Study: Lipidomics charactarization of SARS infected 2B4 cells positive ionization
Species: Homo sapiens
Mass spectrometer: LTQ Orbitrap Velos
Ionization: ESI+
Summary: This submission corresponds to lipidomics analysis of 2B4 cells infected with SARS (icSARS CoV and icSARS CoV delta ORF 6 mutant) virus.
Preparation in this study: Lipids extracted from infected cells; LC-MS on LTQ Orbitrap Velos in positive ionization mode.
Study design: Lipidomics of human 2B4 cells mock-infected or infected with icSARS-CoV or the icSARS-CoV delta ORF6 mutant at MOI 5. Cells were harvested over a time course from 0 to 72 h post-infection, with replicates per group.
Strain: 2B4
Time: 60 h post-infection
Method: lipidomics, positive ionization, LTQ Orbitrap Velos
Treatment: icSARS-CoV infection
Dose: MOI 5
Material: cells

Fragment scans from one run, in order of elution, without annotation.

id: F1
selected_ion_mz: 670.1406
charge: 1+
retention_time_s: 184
m_z: [471.368, 484.495, 485.399, 521.266, 569.328, 571.429, 572.370, 626.278, 651.359, 652.536, 653.181, 656.904, 658.577, 660.797]
rel: [25, 28, 36, 42, 25, 27, 33, 34, 33, 339, 1000, 24, 24, 50]

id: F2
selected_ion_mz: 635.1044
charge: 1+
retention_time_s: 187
m_z: [238.085, 265.308, 412.101, 413.014, 436.512, 536.449, 537.463, 591.251, 599.262, 600.261, 616.604, 617.396, 618.360, 626.799]
rel: [112, 94, 538, 107, 101, 128, 124, 93, 120, 120, 275, 1000, 383, 133]

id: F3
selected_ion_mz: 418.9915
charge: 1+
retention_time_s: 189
m_z: [127.132, 265.292, 275.183, 359.153, 363.147, 375.203, 376.463, 381.096, 383.251, 400.392, 401.204, 402.211, 403.023, 413.259]
rel: [53, 101, 85, 41, 505, 67, 26, 43, 41, 133, 828, 1000, 127, 23]

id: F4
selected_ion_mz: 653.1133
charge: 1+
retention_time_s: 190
m_z: [467.445, 468.471, 512.429, 517.279, 521.509, 555.379, 580.249, 591.318, 608.217, 609.050, 634.482, 635.315, 636.369, 643.726]
rel: [148, 109, 65, 52, 52, 85, 60, 56, 67, 53, 366, 1000, 172, 61]

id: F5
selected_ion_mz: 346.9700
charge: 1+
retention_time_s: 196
m_z: [108.044, 109.046, 163.183, 239.081, 254.042, 269.976, 271.952, 280.197, 299.875, 311.038, 329.049]
rel: [1000, 61, 23, 53, 79, 57, 32, 21, 26, 65, 233]

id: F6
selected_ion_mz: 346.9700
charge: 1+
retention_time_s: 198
m_z: [108.094, 209.157, 239.007, 275.005, 287.232, 303.171, 311.234, 319.167, 328.347, 329.093, 330.157, 330.949, 338.072, 338.722]
rel: [190, 28, 69, 40, 39, 60, 73, 95, 126, 1000, 111, 97, 31, 38]

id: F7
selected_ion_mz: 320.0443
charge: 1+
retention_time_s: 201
m_z: [221.232, 249.272, 274.028, 276.235, 285.005, 302.842, 310.922]
rel: [23, 25, 37, 26, 176, 1000, 32]

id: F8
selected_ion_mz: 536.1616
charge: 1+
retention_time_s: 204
m_z: [149.044, 167.054, 221.083, 223.062, 225.042, 239.093, 281.049, 299.059, 326.963, 341.015, 344.973, 359.025, 415.033, 520.914]
rel: [433, 133, 112, 98, 30, 53, 635, 1000, 31, 80, 247, 149, 366, 85]

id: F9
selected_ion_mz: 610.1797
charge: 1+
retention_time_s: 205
m_z: [91.057, 149.044, 167.054, 221.082, 239.093, 268.976, 281.049, 285.007, 299.059, 344.973, 355.067, 400.981, 415.034, 418.992]
rel: [137, 337, 103, 493, 250, 71, 253, 1000, 425, 143, 756, 243, 62, 116]

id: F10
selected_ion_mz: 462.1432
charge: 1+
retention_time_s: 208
m_z: [402.019, 403.052, 418.221, 427.110, 444.226, 445.132, 453.089]
rel: [35, 34, 21, 34, 244, 1000, 70]

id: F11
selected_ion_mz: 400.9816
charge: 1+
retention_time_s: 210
m_z: [128.989, 201.077, 255.198, 300.179, 301.130, 311.221, 327.071, 329.130, 365.310, 382.385, 383.212, 384.138, 385.948, 392.927]
rel: [93, 987, 165, 190, 78, 220, 72, 1000, 91, 109, 660, 131, 275, 100]

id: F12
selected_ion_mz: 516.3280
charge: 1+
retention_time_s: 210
m_z: [102.127, 107.966, 128.953, 152.857, 158.963, 177.015, 184.907, 196.085, 234.885, 278.340, 288.835, 353.132, 487.109, 514.388]
rel: [1000, 332, 95, 62, 178, 62, 61, 68, 70, 74, 67, 62, 97, 68]

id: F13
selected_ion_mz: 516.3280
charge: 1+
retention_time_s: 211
m_z: [328.142, 355.137, 379.889, 380.838, 430.867, 453.087, 460.165, 472.268, 480.943, 497.034, 498.210, 499.290, 506.777, 507.772]
rel: [89, 83, 707, 160, 561, 84, 173, 98, 361, 84, 1000, 744, 188, 330]

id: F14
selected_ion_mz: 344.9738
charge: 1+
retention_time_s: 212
m_z: [170.058, 195.904, 226.215, 269.976, 270.275, 288.287, 309.060, 314.998, 317.090, 326.070, 326.961, 327.070, 327.233, 344.970]
rel: [115, 63, 134, 126, 61, 154, 74, 70, 422, 161, 79, 1000, 185, 589]

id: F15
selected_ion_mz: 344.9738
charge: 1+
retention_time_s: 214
m_z: [226.222, 241.238, 301.095, 309.319, 314.999, 326.230, 327.103, 328.712]
rel: [31, 29, 26, 30, 26, 154, 1000, 259]

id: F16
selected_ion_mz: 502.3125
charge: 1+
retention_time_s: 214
m_z: [102.948, 116.951, 119.085, 121.027, 128.952, 133.084, 133.092, 216.005, 263.041, 318.797, 395.062, 409.104, 468.051, 485.122]
rel: [297, 267, 318, 623, 310, 307, 274, 271, 367, 280, 516, 369, 244, 1000]

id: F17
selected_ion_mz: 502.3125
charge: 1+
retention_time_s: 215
m_z: [281.015, 361.278, 366.836, 415.174, 416.881, 443.472, 456.326, 458.458, 459.287, 467.287, 484.190, 485.239, 492.972, 493.793]
rel: [110, 447, 75, 157, 65, 70, 64, 155, 120, 236, 782, 1000, 182, 157]

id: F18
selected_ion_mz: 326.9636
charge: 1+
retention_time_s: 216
m_z: [95.085, 98.984, 153.069, 156.947, 174.991, 233.035, 251.044, 268.977, 285.008, 286.007, 308.059, 309.061, 311.938, 326.962]
rel: [10, 299, 24, 17, 19, 54, 19, 26, 39, 12, 48, 18, 19, 1000]

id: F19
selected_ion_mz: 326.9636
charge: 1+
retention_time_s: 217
m_z: [133.006, 174.970, 177.175, 221.102, 239.120, 250.953, 253.229, 267.200, 271.306, 285.074, 297.066, 308.159, 309.144, 310.064]
rel: [78, 112, 44, 38, 26, 1000, 27, 26, 32, 21, 33, 73, 226, 38]

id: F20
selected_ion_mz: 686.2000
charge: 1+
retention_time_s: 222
m_z: [340.988, 342.103, 343.080, 355.029, 356.025, 357.082, 429.120, 430.070, 431.072, 431.942, 549.914, 668.289, 669.222, 674.305]
rel: [90, 55, 117, 79, 76, 111, 450, 336, 1000, 47, 77, 68, 52, 49]

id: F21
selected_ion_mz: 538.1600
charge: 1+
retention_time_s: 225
m_z: [149.044, 151.040, 167.054, 281.049, 282.049, 283.046, 299.059, 300.060, 301.056, 344.974, 346.971, 361.023, 417.031, 521.913]
rel: [720, 227, 196, 582, 262, 617, 847, 433, 1000, 158, 361, 226, 621, 120]

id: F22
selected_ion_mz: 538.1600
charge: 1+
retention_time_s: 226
m_z: [281.074, 281.969, 282.990, 504.323, 505.077, 520.306, 521.119]
rel: [70, 41, 110, 21, 333, 112, 1000]

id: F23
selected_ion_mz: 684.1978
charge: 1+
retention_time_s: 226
m_z: [91.057, 149.044, 167.055, 221.083, 225.041, 239.092, 281.051, 285.008, 299.060, 341.015, 355.068, 359.026, 400.981, 418.993]
rel: [128, 389, 102, 268, 341, 126, 132, 347, 153, 521, 241, 1000, 77, 108]

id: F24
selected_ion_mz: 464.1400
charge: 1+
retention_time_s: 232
m_z: [327.940, 378.857, 380.057, 402.401, 404.165, 405.942, 406.948, 427.347, 433.994, 446.080, 447.143, 455.066, 455.841, 458.659]
rel: [56, 117, 29, 55, 55, 29, 59, 44, 62, 390, 1000, 244, 118, 42]

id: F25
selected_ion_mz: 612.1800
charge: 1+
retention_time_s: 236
m_z: [91.057, 149.044, 221.083, 239.092, 281.049, 285.007, 286.008, 287.004, 299.058, 301.057, 355.067, 356.068, 357.065, 402.981]
rel: [232, 462, 565, 326, 217, 1000, 379, 840, 409, 320, 466, 356, 796, 210]

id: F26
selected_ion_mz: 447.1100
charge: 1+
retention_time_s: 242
m_z: [174.885, 289.122, 343.026, 387.207, 417.120, 429.191, 430.161, 431.053, 437.965, 438.872]
rel: [37, 34, 28, 21, 39, 113, 108, 1000, 34, 36]

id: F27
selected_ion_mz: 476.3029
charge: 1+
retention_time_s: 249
m_z: [91.056, 131.069, 133.085, 156.947, 177.110, 202.243, 238.048, 253.058, 281.800, 419.987, 429.330, 441.067, 445.796, 459.281]
rel: [44, 42, 1000, 35, 245, 37, 147, 57, 33, 39, 33, 60, 43, 65]

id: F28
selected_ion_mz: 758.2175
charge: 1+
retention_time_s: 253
m_z: [184.074, 280.952, 299.047, 341.029, 355.063, 414.931, 429.128, 486.980, 503.079, 555.125, 622.858, 728.646, 740.395, 741.404]
rel: [48, 831, 72, 156, 110, 78, 542, 58, 1000, 57, 54, 55, 181, 123]

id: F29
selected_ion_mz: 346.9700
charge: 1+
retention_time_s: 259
m_z: [108.044, 109.047, 139.071, 151.071, 183.982, 205.811, 239.081, 268.974, 269.976, 271.955, 311.038, 329.049, 330.132, 346.973]
rel: [1000, 72, 53, 88, 31, 31, 72, 53, 93, 33, 133, 409, 44, 34]

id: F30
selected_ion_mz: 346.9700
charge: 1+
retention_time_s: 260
m_z: [108.067, 228.242, 233.185, 239.170, 287.024, 303.164, 311.212, 317.151, 328.204, 329.105, 330.093, 331.027, 338.029, 338.991]
rel: [113, 41, 35, 38, 41, 55, 46, 48, 88, 1000, 148, 27, 100, 32]

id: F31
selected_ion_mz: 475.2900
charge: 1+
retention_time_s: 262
m_z: [363.185, 415.253, 416.279, 419.218, 431.091, 439.237, 445.134, 447.295, 457.260, 458.217, 466.000, 466.833]
rel: [118, 34, 41, 1000, 22, 21, 113, 21, 187, 226, 66, 42]

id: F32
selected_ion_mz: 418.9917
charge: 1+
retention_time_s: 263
m_z: [127.058, 265.323, 275.159, 359.297, 363.141, 375.241, 383.247, 389.218, 400.450, 401.194, 402.277, 402.945, 410.189, 410.819]
rel: [55, 47, 132, 32, 268, 44, 35, 217, 120, 1000, 518, 54, 33, 43]

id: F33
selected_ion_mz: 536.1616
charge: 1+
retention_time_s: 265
m_z: [149.044, 167.054, 221.083, 223.062, 225.041, 239.093, 281.049, 299.059, 326.963, 341.015, 344.973, 359.025, 415.033, 520.914]
rel: [434, 130, 101, 94, 35, 62, 662, 1000, 27, 70, 248, 138, 349, 36]

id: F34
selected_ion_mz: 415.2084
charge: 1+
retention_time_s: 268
m_z: [91.065, 119.043, 126.987, 132.999, 177.162, 259.081, 277.071, 279.101, 295.079, 327.046, 371.084, 397.199, 398.154, 406.386]
rel: [26, 1000, 72, 74, 23, 21, 87, 50, 319, 39, 25, 118, 63, 67]

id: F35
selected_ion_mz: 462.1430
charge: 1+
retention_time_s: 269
m_z: [294.848, 400.190, 418.266, 426.287, 427.185, 432.234, 444.162, 445.105, 453.164, 453.858]
rel: [23, 20, 30, 21, 37, 42, 242, 1000, 48, 61]

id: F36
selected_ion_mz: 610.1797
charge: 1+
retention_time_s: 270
m_z: [91.057, 149.044, 167.054, 221.082, 225.041, 239.093, 281.049, 285.007, 299.059, 344.973, 355.066, 400.981, 415.033, 418.991]
rel: [49, 116, 41, 247, 29, 151, 139, 332, 193, 47, 1000, 99, 70, 61]

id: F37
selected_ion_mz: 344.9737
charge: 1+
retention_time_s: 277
m_z: [226.220, 273.158, 285.247, 299.117, 309.102, 315.103, 317.189, 326.196, 327.127, 328.165, 328.938]
rel: [31, 27, 27, 28, 59, 46, 25, 99, 1000, 642, 178]

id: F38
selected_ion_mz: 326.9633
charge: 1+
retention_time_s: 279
m_z: [98.984, 133.049, 133.085, 134.089, 153.069, 168.005, 174.991, 177.111, 233.035, 251.045, 285.008, 308.060, 311.939, 326.961]
rel: [283, 27, 437, 27, 26, 49, 27, 39, 70, 29, 48, 41, 22, 1000]

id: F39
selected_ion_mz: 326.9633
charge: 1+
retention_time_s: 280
m_z: [89.049, 133.059, 174.982, 177.078, 221.089, 239.102, 250.969, 265.220, 283.166, 291.129, 308.168, 309.164, 310.143, 318.325]
rel: [270, 1000, 98, 524, 456, 210, 900, 71, 182, 53, 102, 977, 133, 47]

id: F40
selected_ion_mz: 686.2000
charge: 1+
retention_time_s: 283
m_z: [341.149, 343.045, 355.156, 357.069, 429.089, 430.137, 431.061, 431.672, 642.407, 644.373, 668.269, 669.359, 674.327, 677.174]
rel: [93, 83, 116, 143, 464, 425, 1000, 48, 47, 64, 174, 147, 59, 55]

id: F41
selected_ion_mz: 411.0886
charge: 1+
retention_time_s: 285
m_z: [267.250, 313.173, 327.072, 331.314, 355.062, 365.323, 369.177, 383.290, 392.246, 393.229, 394.253, 401.706, 402.437, 406.466]
rel: [106, 63, 124, 87, 126, 84, 418, 90, 86, 1000, 407, 66, 102, 72]

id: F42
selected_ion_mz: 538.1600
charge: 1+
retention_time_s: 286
m_z: [149.044, 167.054, 223.064, 281.049, 282.049, 283.046, 299.059, 300.060, 301.057, 346.971, 361.023, 417.031, 521.914, 522.912]
rel: [724, 221, 160, 589, 280, 634, 931, 449, 1000, 366, 220, 611, 216, 209]

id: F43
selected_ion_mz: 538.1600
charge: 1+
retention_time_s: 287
m_z: [281.016, 282.008, 283.028, 433.206, 505.106, 520.090, 521.150]
rel: [65, 37, 85, 30, 310, 167, 1000]

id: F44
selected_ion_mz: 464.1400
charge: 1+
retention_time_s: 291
m_z: [156.899, 157.003, 167.910, 180.893, 233.828, 281.220, 322.823, 349.694, 400.168, 404.938, 446.005, 454.286]
rel: [129, 143, 144, 453, 130, 199, 761, 164, 157, 1000, 277, 143]

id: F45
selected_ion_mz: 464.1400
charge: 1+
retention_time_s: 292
m_z: [296.269, 322.201, 404.123, 406.121, 429.059, 434.294, 445.393, 446.167, 447.149, 447.826, 453.003, 455.483, 456.281, 457.974]
rel: [82, 37, 143, 53, 504, 186, 81, 948, 1000, 42, 45, 236, 92, 135]

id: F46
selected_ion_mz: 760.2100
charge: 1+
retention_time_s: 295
m_z: [184.025, 281.030, 282.050, 283.160, 429.161, 430.277, 431.169, 503.226, 505.088, 606.684, 724.844, 742.350, 743.293, 751.147]
rel: [1000, 515, 146, 263, 172, 174, 196, 268, 399, 217, 155, 337, 290, 169]

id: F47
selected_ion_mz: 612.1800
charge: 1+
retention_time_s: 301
m_z: [149.043, 221.082, 223.079, 239.093, 281.050, 283.047, 285.007, 286.008, 287.004, 299.059, 301.056, 355.067, 356.068, 357.065]
rel: [159, 227, 120, 152, 116, 82, 333, 133, 257, 143, 104, 576, 322, 1000]

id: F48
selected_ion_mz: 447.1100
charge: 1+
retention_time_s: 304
m_z: [174.922, 343.039, 411.365, 417.095, 428.482, 429.189, 430.254, 431.068, 437.935]
rel: [32, 31, 20, 115, 27, 201, 139, 1000, 34]

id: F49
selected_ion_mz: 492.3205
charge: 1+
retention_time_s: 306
m_z: [356.091, 375.223, 403.927, 432.267, 436.232, 439.209, 454.308, 457.264, 462.336, 474.165, 475.206, 476.058, 483.123, 483.801]
rel: [74, 63, 116, 74, 125, 206, 54, 152, 104, 580, 1000, 109, 343, 305]

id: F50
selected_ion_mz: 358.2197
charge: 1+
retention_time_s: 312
m_z: [191.085, 238.167, 244.104, 263.777, 264.995, 298.048, 298.997, 312.264, 317.011, 340.043, 341.123, 342.005, 349.198, 350.099]
rel: [49, 41, 41, 228, 217, 49, 39, 40, 179, 251, 1000, 57, 59, 34]

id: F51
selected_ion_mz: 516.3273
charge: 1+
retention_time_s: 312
m_z: [263.891, 281.901, 304.882, 339.866, 357.877, 375.887, 380.880, 393.897, 398.867, 399.852, 422.868, 469.873, 474.866, 493.839]
rel: [223, 211, 65, 40, 379, 1000, 126, 131, 102, 103, 35, 159, 72, 113]

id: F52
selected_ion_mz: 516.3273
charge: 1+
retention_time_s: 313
m_z: [455.852, 474.019, 474.871, 475.815, 492.819, 493.825, 498.863, 499.846]
rel: [118, 46, 1000, 130, 149, 25, 75, 59]

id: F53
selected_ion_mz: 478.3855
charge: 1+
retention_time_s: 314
m_z: [152.946, 170.956, 188.967, 248.877, 266.888, 284.898, 302.909, 342.863, 360.874, 378.884, 396.894, 472.871]
rel: [30, 59, 35, 36, 350, 461, 82, 40, 317, 1000, 194, 80]

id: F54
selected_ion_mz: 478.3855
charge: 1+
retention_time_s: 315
m_z: [383.871, 418.877, 436.835, 437.865, 454.835, 455.853, 459.990, 460.946, 461.881]
rel: [86, 73, 1000, 182, 159, 38, 27, 25, 252]

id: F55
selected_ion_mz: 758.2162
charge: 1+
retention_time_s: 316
m_z: [280.974, 340.960, 355.085, 429.118, 503.121, 644.146, 664.912, 716.836, 717.853, 735.875, 739.545, 740.819, 741.840, 749.593]
rel: [371, 93, 105, 204, 460, 164, 41, 35, 288, 60, 71, 1000, 765, 34]

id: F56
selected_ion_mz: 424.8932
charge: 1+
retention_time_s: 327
m_z: [158.900, 310.999, 330.874, 383.053, 383.914, 388.022, 389.028, 395.157, 406.068, 407.091, 408.072, 416.068]
rel: [1000, 62, 67, 21, 66, 25, 39, 23, 181, 245, 64, 24]

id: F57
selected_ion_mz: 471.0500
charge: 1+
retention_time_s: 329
m_z: [174.968, 192.979, 211.004, 222.989, 237.020, 240.999, 265.014, 267.030, 279.030, 296.032, 336.981, 337.035, 355.044, 357.061]
rel: [612, 272, 273, 704, 137, 854, 119, 182, 149, 139, 1000, 132, 222, 406]

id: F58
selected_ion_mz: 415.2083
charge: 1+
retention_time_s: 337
m_z: [91.036, 119.020, 126.980, 133.089, 247.105, 277.035, 279.150, 295.127, 301.033, 355.199, 397.142, 398.022, 406.068, 406.673]
rel: [36, 1000, 67, 54, 41, 70, 40, 259, 36, 35, 181, 94, 41, 56]

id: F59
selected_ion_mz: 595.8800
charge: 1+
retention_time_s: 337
m_z: [108.044, 155.202, 306.845, 365.918, 408.961, 421.431, 520.911, 538.922, 577.139, 578.007]
rel: [1000, 108, 102, 173, 126, 114, 348, 132, 228, 145]

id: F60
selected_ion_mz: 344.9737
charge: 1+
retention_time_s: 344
m_z: [109.100, 155.105, 156.887, 171.991, 174.897, 231.004, 232.012, 268.883, 275.117, 286.893, 288.289, 326.069, 327.070, 344.970]
rel: [556, 245, 238, 517, 555, 884, 173, 588, 388, 722, 148, 355, 1000, 173]

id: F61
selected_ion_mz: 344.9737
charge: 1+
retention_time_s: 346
m_z: [155.112, 173.098, 231.013, 250.938, 275.178, 284.965, 303.972, 315.105, 316.963, 326.129, 327.095, 328.115, 329.007, 336.003]
rel: [34, 44, 38, 147, 60, 55, 31, 32, 29, 138, 1000, 313, 161, 43]

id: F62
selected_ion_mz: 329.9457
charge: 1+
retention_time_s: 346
m_z: [96.995, 97.100, 98.983, 149.061, 163.070, 263.151, 269.976, 270.955, 294.988, 311.038, 311.239, 311.940, 312.017, 312.108]
rel: [621, 232, 374, 308, 386, 128, 202, 188, 308, 160, 141, 214, 835, 1000]

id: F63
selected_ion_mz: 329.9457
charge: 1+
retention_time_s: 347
m_z: [163.063, 236.060, 252.175, 254.017, 286.083, 288.866, 295.180, 299.174, 306.980, 311.300, 312.075, 313.045, 320.333, 321.113]
rel: [63, 37, 35, 127, 44, 506, 37, 39, 37, 331, 1000, 246, 76, 76]

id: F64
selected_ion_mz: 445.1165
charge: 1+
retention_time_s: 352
m_z: [158.939, 331.050, 341.039, 351.028, 403.872, 415.205, 421.978, 426.404, 427.240, 428.180, 429.081, 429.686, 436.057, 436.738]
rel: [125, 23, 43, 36, 112, 24, 23, 28, 131, 62, 1000, 58, 28, 39]

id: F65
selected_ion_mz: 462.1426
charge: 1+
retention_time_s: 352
m_z: [119.085, 268.920, 274.879, 291.936, 309.948, 362.907, 367.920, 385.925, 386.874, 402.960, 404.940, 420.968, 426.997, 444.023]
rel: [115, 99, 132, 677, 173, 468, 133, 121, 417, 1000, 380, 232, 175, 689]

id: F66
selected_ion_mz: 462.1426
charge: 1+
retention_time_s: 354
m_z: [347.973, 367.867, 368.953, 385.942, 402.945, 416.201, 419.868, 420.896, 427.163, 432.260, 438.787, 444.037, 445.044, 453.751]
rel: [72, 408, 50, 80, 82, 63, 60, 250, 164, 78, 71, 409, 1000, 58]

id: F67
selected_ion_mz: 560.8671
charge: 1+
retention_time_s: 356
m_z: [158.889, 424.826, 447.124, 466.863, 489.204, 517.325, 520.017, 525.249, 530.431, 531.377, 542.379, 543.162, 544.044, 552.111]
rel: [1000, 199, 248, 232, 123, 130, 127, 137, 122, 153, 394, 660, 488, 314]

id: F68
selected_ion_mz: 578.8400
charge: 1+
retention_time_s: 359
m_z: [158.920, 464.958, 518.572, 534.350, 538.018, 543.347, 544.276, 549.274, 560.524, 561.479, 562.399, 563.237, 569.948, 570.885]
rel: [485, 81, 84, 71, 60, 67, 81, 157, 268, 1000, 166, 88, 206, 63]

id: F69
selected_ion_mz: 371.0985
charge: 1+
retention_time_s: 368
m_z: [129.113, 147.020, 177.112, 215.185, 241.138, 259.157, 268.211, 301.192, 327.130, 341.165, 353.178, 354.229, 355.037, 362.185]
rel: [38, 37, 24, 21, 60, 142, 38, 29, 31, 29, 161, 49, 1000, 46]

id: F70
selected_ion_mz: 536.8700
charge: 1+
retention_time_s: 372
m_z: [149.044, 167.054, 221.083, 281.049, 282.049, 299.059, 300.060, 344.973, 359.025, 396.856, 415.033, 419.872, 490.842, 520.914]
rel: [488, 145, 97, 628, 121, 1000, 189, 286, 143, 221, 323, 116, 184, 165]

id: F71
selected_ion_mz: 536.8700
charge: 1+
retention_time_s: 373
m_z: [281.047, 282.040, 423.075, 494.839, 495.870, 501.359, 503.118, 504.131, 513.877, 518.311, 519.168, 520.160, 521.001, 527.643]
rel: [234, 63, 22, 31, 302, 22, 320, 206, 60, 75, 1000, 654, 27, 23]

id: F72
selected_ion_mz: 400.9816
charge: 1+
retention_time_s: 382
m_z: [201.062, 255.180, 300.108, 301.142, 311.155, 327.233, 329.140, 360.091, 365.328, 371.220, 383.201, 384.200, 385.952, 392.464]
rel: [396, 109, 167, 133, 175, 103, 641, 126, 114, 329, 1000, 248, 203, 202]

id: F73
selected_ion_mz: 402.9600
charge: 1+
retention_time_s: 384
m_z: [283.247, 288.976, 308.868, 327.064, 359.186, 361.782, 367.248, 373.181, 384.354, 385.202, 386.117, 387.041, 388.009, 393.973]
rel: [153, 230, 587, 93, 203, 312, 132, 103, 287, 1000, 436, 153, 336, 228]

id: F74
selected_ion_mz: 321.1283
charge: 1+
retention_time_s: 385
m_z: [106.089, 197.211, 203.038, 209.027, 210.993, 251.203, 275.100, 277.138, 285.095, 293.066, 302.306, 303.141, 303.986, 312.303]
rel: [117, 81, 104, 106, 93, 198, 279, 102, 107, 158, 255, 1000, 361, 123]

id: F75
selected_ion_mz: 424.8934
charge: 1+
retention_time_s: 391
m_z: [158.939, 310.151, 311.026, 330.880, 379.221, 381.243, 383.698, 389.180, 395.229, 397.258, 406.202, 407.143, 408.085, 415.434]
rel: [1000, 31, 76, 58, 28, 27, 76, 42, 35, 35, 206, 390, 78, 33]

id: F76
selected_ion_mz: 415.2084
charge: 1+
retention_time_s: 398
m_z: [91.066, 117.073, 119.046, 126.962, 132.996, 247.065, 277.085, 279.138, 295.070, 300.938, 397.198, 398.164, 406.939]
rel: [35, 21, 1000, 68, 59, 27, 76, 30, 283, 23, 148, 42, 22]

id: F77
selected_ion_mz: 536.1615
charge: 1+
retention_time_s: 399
m_z: [149.044, 167.054, 221.083, 223.062, 225.041, 239.093, 281.049, 299.059, 341.015, 344.973, 359.026, 395.854, 415.033, 520.914]
rel: [459, 144, 102, 87, 31, 55, 660, 1000, 74, 242, 159, 29, 370, 79]

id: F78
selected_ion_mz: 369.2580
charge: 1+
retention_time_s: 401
m_z: [165.047, 195.072, 209.010, 241.098, 247.138, 255.107, 277.148, 281.023, 299.126, 309.150, 323.156, 327.073, 351.116, 352.128]
rel: [230, 227, 221, 54, 77, 978, 67, 41, 1000, 41, 61, 60, 238, 60]

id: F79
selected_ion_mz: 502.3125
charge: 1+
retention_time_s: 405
m_z: [111.138, 119.085, 121.028, 133.064, 133.084, 149.886, 158.963, 235.224, 291.936, 309.755, 331.875, 361.270, 409.104, 436.946]
rel: [292, 737, 966, 815, 567, 296, 1000, 296, 373, 374, 299, 747, 733, 297]

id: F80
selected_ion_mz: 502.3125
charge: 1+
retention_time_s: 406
m_z: [361.258, 415.203, 457.433, 459.193, 460.026, 460.937, 461.900, 467.293, 472.323, 480.091, 484.223, 485.182, 485.944, 493.707]
rel: [406, 70, 89, 65, 64, 351, 295, 142, 115, 82, 572, 1000, 144, 270]

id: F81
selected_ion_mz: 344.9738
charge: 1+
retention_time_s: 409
m_z: [233.181, 249.001, 299.156, 300.193, 301.094, 309.230, 313.162, 315.171, 317.222, 326.177, 327.112, 328.128, 328.959, 335.941]
rel: [43, 36, 77, 36, 62, 56, 43, 45, 44, 195, 1000, 142, 102, 50]

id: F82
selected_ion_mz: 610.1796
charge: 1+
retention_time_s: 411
m_z: [91.057, 149.044, 167.054, 184.072, 221.083, 225.041, 239.093, 281.049, 285.008, 299.060, 344.974, 355.067, 400.983, 418.992]
rel: [142, 325, 106, 122, 424, 72, 252, 268, 1000, 370, 147, 660, 191, 135]

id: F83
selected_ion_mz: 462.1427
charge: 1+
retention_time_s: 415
m_z: [348.071, 368.006, 402.215, 403.090, 416.164, 420.889, 426.244, 427.175, 432.305, 444.128, 445.094, 445.834, 452.923, 453.866]
rel: [64, 99, 77, 70, 35, 93, 46, 344, 116, 707, 1000, 46, 77, 97]

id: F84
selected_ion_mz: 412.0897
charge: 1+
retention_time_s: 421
m_z: [227.124, 298.074, 312.218, 323.136, 330.098, 342.347, 370.181, 393.397, 394.210, 395.157, 396.053, 403.017, 403.733, 412.095]
rel: [46, 40, 41, 170, 61, 42, 44, 58, 411, 455, 41, 52, 70, 1000]

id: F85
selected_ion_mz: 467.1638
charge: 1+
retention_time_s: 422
m_z: [333.051, 353.026, 407.172, 411.259, 421.181, 423.093, 427.012, 431.201, 432.186, 437.271, 439.266, 449.141, 450.049, 467.169]
rel: [480, 598, 76, 82, 58, 96, 76, 91, 85, 270, 89, 1000, 405, 941]

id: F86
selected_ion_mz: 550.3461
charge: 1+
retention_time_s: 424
m_z: [184.030, 436.073, 437.085, 461.976, 463.189, 491.114, 506.263, 515.342, 527.994, 532.308, 533.223, 534.058, 541.599, 542.400]
rel: [1000, 82, 85, 52, 81, 43, 95, 224, 68, 551, 748, 83, 183, 66]

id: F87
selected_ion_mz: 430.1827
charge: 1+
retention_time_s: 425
m_z: [119.025, 120.050, 158.931, 208.954, 311.327, 318.903, 319.909, 320.902, 340.953, 342.008, 412.137, 413.144, 421.028, 421.818]
rel: [151, 73, 74, 42, 64, 286, 47, 445, 87, 330, 196, 1000, 32, 34]

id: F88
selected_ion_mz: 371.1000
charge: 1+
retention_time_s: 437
m_z: [128.951, 147.014, 241.154, 256.166, 259.113, 268.222, 300.118, 301.076, 325.114, 341.132, 343.128, 353.074, 354.127, 355.011]
rel: [37, 33, 33, 31, 150, 43, 51, 80, 38, 34, 33, 352, 58, 1000]

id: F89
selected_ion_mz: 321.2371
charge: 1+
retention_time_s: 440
m_z: [169.130, 221.124, 227.054, 251.126, 275.208, 291.273, 303.081, 304.019]
rel: [21, 61, 21, 1000, 40, 109, 227, 43]

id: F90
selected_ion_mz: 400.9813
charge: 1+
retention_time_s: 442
m_z: [201.041, 281.149, 300.199, 311.220, 329.129, 355.301, 365.132, 371.220, 382.404, 383.185, 384.182, 385.976, 392.097, 400.986]
rel: [584, 313, 125, 218, 548, 121, 123, 222, 172, 1000, 139, 162, 129, 440]

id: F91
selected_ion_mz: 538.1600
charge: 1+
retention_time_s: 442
m_z: [149.044, 151.041, 167.054, 281.049, 283.046, 299.059, 300.060, 301.056, 344.974, 346.971, 460.947, 478.957, 521.914, 522.912]
rel: [570, 176, 157, 347, 372, 589, 329, 649, 156, 324, 1000, 179, 799, 517]
